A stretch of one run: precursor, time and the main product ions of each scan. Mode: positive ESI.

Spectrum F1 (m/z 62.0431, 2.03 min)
62.0320:151
62.0368:671
62.0431:1000

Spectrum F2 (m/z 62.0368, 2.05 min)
52.5079:34
62.0368:1000

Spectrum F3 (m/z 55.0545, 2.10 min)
51.0233:20
53.0025:165
53.0389:361
55.0545:1000

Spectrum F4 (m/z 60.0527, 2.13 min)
54.0059:11
60.0527:1000

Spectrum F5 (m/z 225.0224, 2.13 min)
92.0815:736
96.9929:624
96.9995:568
102.8524:556
110.9259:576
129.9505:622
182.9763:645
207.0320:706
207.9961:1000
209.0289:800

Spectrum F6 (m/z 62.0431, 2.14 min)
50.5107:21
50.5584:18
62.0432:1000

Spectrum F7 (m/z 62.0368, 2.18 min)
52.4956:30
62.0368:1000

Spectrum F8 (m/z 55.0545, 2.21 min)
51.0233:15
53.0025:162
53.0389:334
55.0545:1000

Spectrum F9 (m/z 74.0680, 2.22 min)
54.0422:37
55.9347:77
56.0497:582
56.0578:1000
57.0337:202
57.0449:54
74.0679:284

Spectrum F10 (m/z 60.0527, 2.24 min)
54.0057:9
60.0527:1000

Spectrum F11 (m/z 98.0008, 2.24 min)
53.9922:1000
54.9892:233
54.9984:35
55.9346:24
56.9424:168
70.0651:56
72.9370:190
80.9744:50
90.9475:93
98.0010:685

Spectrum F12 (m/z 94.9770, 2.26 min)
51.9951:1000
60.0320:41
77.9740:105

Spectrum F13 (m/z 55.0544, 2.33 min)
51.0233:13
53.0025:171
53.0388:352
55.0545:1000

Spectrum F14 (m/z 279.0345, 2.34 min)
118.0316:80
130.0494:120
143.0311:714
194.9448:65
202.0683:156
203.9140:44
221.8653:28
261.1180:29
262.0552:55
279.0348:1000

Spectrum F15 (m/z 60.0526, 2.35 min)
54.0058:12
60.0527:1000

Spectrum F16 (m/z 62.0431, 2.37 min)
59.1348:16
62.0431:1000

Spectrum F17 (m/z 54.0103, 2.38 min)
52.0267:1000

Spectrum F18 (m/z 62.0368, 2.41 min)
61.9792:31
62.0320:193
62.0368:625
62.0431:1000

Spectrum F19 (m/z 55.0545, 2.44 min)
51.0233:13
53.0025:174
53.0389:409
55.0545:1000

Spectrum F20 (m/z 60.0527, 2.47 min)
54.0059:14
60.0527:1000

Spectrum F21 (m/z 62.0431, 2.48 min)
55.4193:29
59.6978:28
62.0431:1000

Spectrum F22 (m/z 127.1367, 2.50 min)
68.0495:102
85.0759:1000
110.0711:477

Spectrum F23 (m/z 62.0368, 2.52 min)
62.0320:196
62.0368:673
62.0432:1000

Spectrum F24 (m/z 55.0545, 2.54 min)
51.0234:14
53.0025:160
53.0389:318
55.0545:1000

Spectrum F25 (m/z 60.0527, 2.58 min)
54.0057:7
60.0527:1000

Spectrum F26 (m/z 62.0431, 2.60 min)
52.6928:23
55.1851:26
62.0432:1000

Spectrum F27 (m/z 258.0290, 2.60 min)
57.0701:49
98.9558:35
101.0369:35
104.1069:241
132.9186:37
154.9902:198
177.1858:34
185.9720:47
198.9796:1000
216.9901:221

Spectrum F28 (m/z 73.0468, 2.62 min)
53.0389:38
54.0422:36
55.0545:1000
56.0578:1000
57.0531:30
57.0575:58
58.0609:190

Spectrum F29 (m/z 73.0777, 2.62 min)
53.0388:42
54.0422:33
55.0545:989
56.0578:1000
57.0531:29
57.0575:65
58.0609:185
61.0105:21

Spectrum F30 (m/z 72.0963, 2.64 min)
53.0389:36
55.0545:1000
56.0497:47
57.0575:298

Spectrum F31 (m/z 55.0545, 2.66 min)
51.0232:23
53.0025:152
53.0389:331
55.0545:1000

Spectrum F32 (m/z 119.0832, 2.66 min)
55.0545:35
56.0578:108
72.0807:306
73.0840:1000

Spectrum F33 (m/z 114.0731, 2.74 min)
68.0495:27
70.0651:140
72.0808:23
72.9371:1000
73.0467:23
86.0711:33
90.9476:627
91.0572:107
108.9581:151

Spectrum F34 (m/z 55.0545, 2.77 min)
51.0232:18
53.0025:165
53.0389:396
55.0545:1000

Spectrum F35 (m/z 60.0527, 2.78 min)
50.9576:11
52.9622:12
60.0527:1000

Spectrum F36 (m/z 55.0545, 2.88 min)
51.0234:13
53.0025:171
53.0389:343
55.0545:1000

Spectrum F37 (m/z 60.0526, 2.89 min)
51.8574:13
52.3500:14
60.0527:1000

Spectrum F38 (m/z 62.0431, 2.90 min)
62.0321:178
62.0369:620
62.0432:1000

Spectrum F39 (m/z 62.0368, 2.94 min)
59.5213:45
62.0369:1000

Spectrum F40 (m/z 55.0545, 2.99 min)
50.0154:11
51.0232:14
53.0025:171
53.0389:362
55.0545:1000

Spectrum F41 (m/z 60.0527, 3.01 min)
54.0059:13
55.5681:17
56.7936:13
60.0527:1000

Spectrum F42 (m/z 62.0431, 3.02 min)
59.5213:59
62.0432:1000

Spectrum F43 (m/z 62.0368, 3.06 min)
53.8747:41
59.5212:50
62.0369:1000

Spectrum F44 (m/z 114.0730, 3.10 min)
68.0495:57
72.0807:37
72.9371:1000
73.0467:41
86.0600:39
86.0712:43
90.9475:644
91.0572:156
108.9582:176

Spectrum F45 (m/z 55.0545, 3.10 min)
51.0232:12
53.0025:162
53.0389:357
55.0545:1000

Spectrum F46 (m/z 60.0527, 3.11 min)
54.5764:12
60.0527:1000

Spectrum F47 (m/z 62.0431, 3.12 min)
51.6713:30
55.7825:35
58.9979:36
59.5214:57
62.0431:1000

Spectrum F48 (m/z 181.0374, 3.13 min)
86.0600:877
95.0003:624
115.9692:328
124.0506:586
127.0058:285
132.0502:526
138.9859:675
142.0619:439
168.9995:302
176.0401:1000

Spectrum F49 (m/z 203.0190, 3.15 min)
108.0418:255
109.0760:570
110.0837:1000
126.0521:173
180.0250:346
185.8463:163
196.0107:162
203.0195:364

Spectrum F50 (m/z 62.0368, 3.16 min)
59.5212:75
62.0368:1000

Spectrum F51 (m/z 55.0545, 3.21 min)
51.0233:18
53.0025:177
53.0389:329
55.0545:1000

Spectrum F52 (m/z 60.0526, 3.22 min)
59.9305:17
60.0446:1000
60.0527:934
60.0810:731

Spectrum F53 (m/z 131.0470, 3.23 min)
71.9292:25
84.0443:293
85.0475:1000
89.9397:21
107.9502:31
125.9608:44

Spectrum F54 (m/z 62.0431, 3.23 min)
50.5795:30
62.0431:1000

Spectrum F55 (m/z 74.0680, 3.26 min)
54.0421:24
55.9346:36
56.0498:162
56.0578:1000
57.0337:92
57.0453:21
74.0679:296

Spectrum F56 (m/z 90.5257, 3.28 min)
56.9649:30
65.0386:38
70.0651:20
71.9291:85
72.0807:176
72.9370:1000
73.0467:158
79.0209:47
81.0001:22
84.0442:25

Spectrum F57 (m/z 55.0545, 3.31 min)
51.0231:11
53.0025:169
53.0389:360
55.0545:1000

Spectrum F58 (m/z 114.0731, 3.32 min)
68.0495:28
72.0807:37
72.9371:1000
73.0467:46
86.0599:346
86.0709:45
90.9475:654
91.0572:181
108.9581:168

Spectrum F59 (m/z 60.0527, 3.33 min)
55.0053:11
60.0527:1000

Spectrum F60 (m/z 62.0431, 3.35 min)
56.7946:31
57.7420:30
59.5215:59
62.0432:1000

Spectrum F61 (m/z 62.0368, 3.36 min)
54.2267:41
54.3602:54
62.0368:1000

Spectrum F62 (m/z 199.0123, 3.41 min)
74.0963:1000
100.0756:309
156.9971:99

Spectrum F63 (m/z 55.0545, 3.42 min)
51.0233:18
53.0025:168
53.0389:341
55.0545:1000

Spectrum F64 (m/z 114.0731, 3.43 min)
72.0808:31
72.9370:1000
73.0467:37
86.0599:73
86.0710:34
90.9475:662
91.0572:167
108.9581:169

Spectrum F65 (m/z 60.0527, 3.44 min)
52.9732:8
60.0527:1000

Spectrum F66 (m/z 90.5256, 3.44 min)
55.9346:31
56.9650:37
61.0105:26
65.0387:44
71.9292:92
72.0807:211
72.9371:1000
73.0467:200
79.0209:54
81.0002:41

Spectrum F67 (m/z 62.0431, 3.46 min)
53.0007:31
62.0431:1000

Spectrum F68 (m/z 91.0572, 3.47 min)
55.9346:32
61.0106:44
62.9898:29
65.0387:38
72.9371:1000
73.0467:201
79.0210:59
81.0001:25
91.0533:111
91.0581:645

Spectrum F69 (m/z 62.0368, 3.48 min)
52.0073:46
56.7492:55
59.0411:50
59.4348:49
59.5214:47
60.3513:49
62.0369:1000

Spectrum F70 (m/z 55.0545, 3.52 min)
50.0444:7
51.0234:13
53.0025:148
53.0389:339
55.0545:1000

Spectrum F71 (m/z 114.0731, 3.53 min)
55.0181:26
72.0443:93
72.0807:37
72.9370:1000
73.0466:37
86.0599:45
86.0710:29
90.9475:659
91.0572:168
108.9582:159

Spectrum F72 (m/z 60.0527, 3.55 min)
54.0059:17
60.0527:1000

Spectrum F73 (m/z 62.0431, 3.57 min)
55.6391:37
59.5212:44
62.0431:1000

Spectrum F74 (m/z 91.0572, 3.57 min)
61.0106:44
62.9899:26
65.0387:45
72.9371:1000
73.0467:212
79.0209:43
81.0002:31
91.0579:788

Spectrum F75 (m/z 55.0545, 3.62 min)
51.0233:18
53.0025:149
53.0389:384
55.0545:1000

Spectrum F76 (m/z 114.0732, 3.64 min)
72.0807:30
72.9370:1000
73.0467:36
86.0711:24
90.9475:666
91.0572:129
108.9581:174

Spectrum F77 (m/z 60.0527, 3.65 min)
54.0058:17
60.0527:1000

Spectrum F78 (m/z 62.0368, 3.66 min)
51.0077:46
62.0368:1000

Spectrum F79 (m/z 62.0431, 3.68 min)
54.6286:26
59.5211:60
60.2290:27
62.0431:1000

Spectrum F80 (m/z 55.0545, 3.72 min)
51.0232:21
53.0025:156
53.0389:405
55.0545:1000

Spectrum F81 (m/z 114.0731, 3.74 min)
55.9346:21
68.0494:23
72.0807:40
72.9370:1000
73.0467:36
86.0710:28
90.9475:654
91.0572:158
108.9581:180

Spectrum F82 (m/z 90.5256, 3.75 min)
55.9348:28
56.9649:22
61.0107:35
65.0387:32
71.9293:103
72.0807:175
72.9370:1000
73.0467:237
79.0208:59
81.0001:27

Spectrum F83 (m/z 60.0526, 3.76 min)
59.9611:11
60.0446:715
60.0527:1000
60.0809:633

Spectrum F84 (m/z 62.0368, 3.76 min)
56.0063:53
58.0300:52
62.0368:1000

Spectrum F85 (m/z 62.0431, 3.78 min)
50.7071:30
52.7399:32
58.9251:36
62.0432:1000

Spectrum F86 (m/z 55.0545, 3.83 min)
51.0232:14
53.0026:168
53.0389:372
55.0545:1000

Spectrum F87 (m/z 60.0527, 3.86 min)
52.9188:8
60.0527:1000

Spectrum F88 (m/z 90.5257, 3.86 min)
56.9650:30
61.0106:27
62.9899:35
65.0387:48
71.9293:79
72.0807:317
72.9371:1000
73.0467:277
79.0209:73
81.0002:27

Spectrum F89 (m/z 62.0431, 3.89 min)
62.0320:208
62.0369:585
62.0431:1000

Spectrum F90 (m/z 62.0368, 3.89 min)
62.0320:196
62.0368:706
62.0432:1000

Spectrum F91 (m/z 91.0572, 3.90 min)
55.0544:21
55.9346:35
61.0105:41
62.9898:45
65.0386:45
72.9371:1000
73.0467:214
79.0209:60
81.0001:42
91.0579:830

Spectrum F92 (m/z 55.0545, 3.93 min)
51.0233:12
53.0025:167
53.0389:342
55.0545:1000

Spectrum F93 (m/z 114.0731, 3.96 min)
72.0807:34
72.9371:1000
73.0467:37
86.0712:25
90.9476:682
91.0572:154
108.9582:175

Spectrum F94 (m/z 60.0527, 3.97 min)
54.0058:10
60.0527:1000

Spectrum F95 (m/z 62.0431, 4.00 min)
62.0321:216
62.0368:731
62.0432:1000

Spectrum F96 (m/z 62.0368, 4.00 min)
51.1455:44
62.0368:1000

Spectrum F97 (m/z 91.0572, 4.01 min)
55.9347:29
61.0107:23
62.9897:39
65.0387:47
72.9371:1000
73.0467:228
73.0843:28
79.0209:87
81.0004:56
91.0580:925

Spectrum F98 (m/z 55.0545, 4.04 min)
51.0233:13
53.0025:167
53.0389:346
55.0545:1000

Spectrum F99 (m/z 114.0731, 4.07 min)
72.0807:34
72.9371:1000
73.0467:32
86.0711:22
90.9476:688
91.0572:168
108.9582:165

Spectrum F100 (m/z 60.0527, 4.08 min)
54.0059:11
60.0527:1000

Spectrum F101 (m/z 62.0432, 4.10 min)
56.4642:30
59.7287:38
62.0431:1000

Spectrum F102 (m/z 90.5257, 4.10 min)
55.9346:29
61.0106:22
65.0386:33
71.9292:84
72.0807:211
72.9371:1000
73.0467:196
79.0208:69
81.0003:23

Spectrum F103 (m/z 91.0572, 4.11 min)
55.9346:31
61.0106:38
62.9899:44
65.0387:49
72.9371:988
73.0467:295
79.0209:70
81.0003:50
91.0578:1000

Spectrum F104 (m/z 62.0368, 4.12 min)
54.3596:44
62.0368:1000

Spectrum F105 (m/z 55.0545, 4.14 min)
51.0233:13
53.0025:193
53.0389:395
55.0545:1000

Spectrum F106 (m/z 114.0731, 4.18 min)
68.0494:25
72.0807:37
72.9371:1000
73.0467:50
86.0711:25
90.9475:687
91.0572:181
108.9581:169

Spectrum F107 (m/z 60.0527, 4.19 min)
54.0058:8
60.0527:1000

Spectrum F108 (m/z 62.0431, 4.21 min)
58.6070:38
62.0432:1000

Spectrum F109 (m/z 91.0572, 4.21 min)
55.0544:27
61.0106:32
62.9898:40
65.0388:37
72.9371:902
73.0467:246
79.0170:19
79.0209:105
81.0001:49
91.0580:1000

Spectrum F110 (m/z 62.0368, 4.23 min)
57.8729:50
59.5214:66
62.0368:1000

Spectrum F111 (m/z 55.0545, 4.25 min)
51.0232:25
53.0025:193
53.0389:417
55.0545:1000

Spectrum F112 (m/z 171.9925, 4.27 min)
70.0651:1000
112.0868:750
148.9765:22

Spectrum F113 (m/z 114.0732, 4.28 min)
55.9346:20
72.9371:1000
73.0467:24
90.9476:676
91.0572:96
108.9582:163

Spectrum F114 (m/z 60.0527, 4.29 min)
54.0058:10
60.0527:1000

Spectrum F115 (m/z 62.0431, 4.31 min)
51.3831:42
52.5545:34
54.6336:36
59.1309:45
59.2757:36
62.0432:1000

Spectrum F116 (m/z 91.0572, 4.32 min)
55.9347:31
61.0107:27
62.9899:39
65.0388:39
72.9371:1000
73.0467:190
79.0209:66
81.0002:24
91.0579:812

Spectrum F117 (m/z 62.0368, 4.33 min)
51.8347:56
60.3631:52
62.0369:1000

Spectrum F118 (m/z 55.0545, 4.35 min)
51.0233:10
53.0025:177
53.0389:366
55.0545:1000

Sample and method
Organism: Homo sapiens
Material: plasma
Method: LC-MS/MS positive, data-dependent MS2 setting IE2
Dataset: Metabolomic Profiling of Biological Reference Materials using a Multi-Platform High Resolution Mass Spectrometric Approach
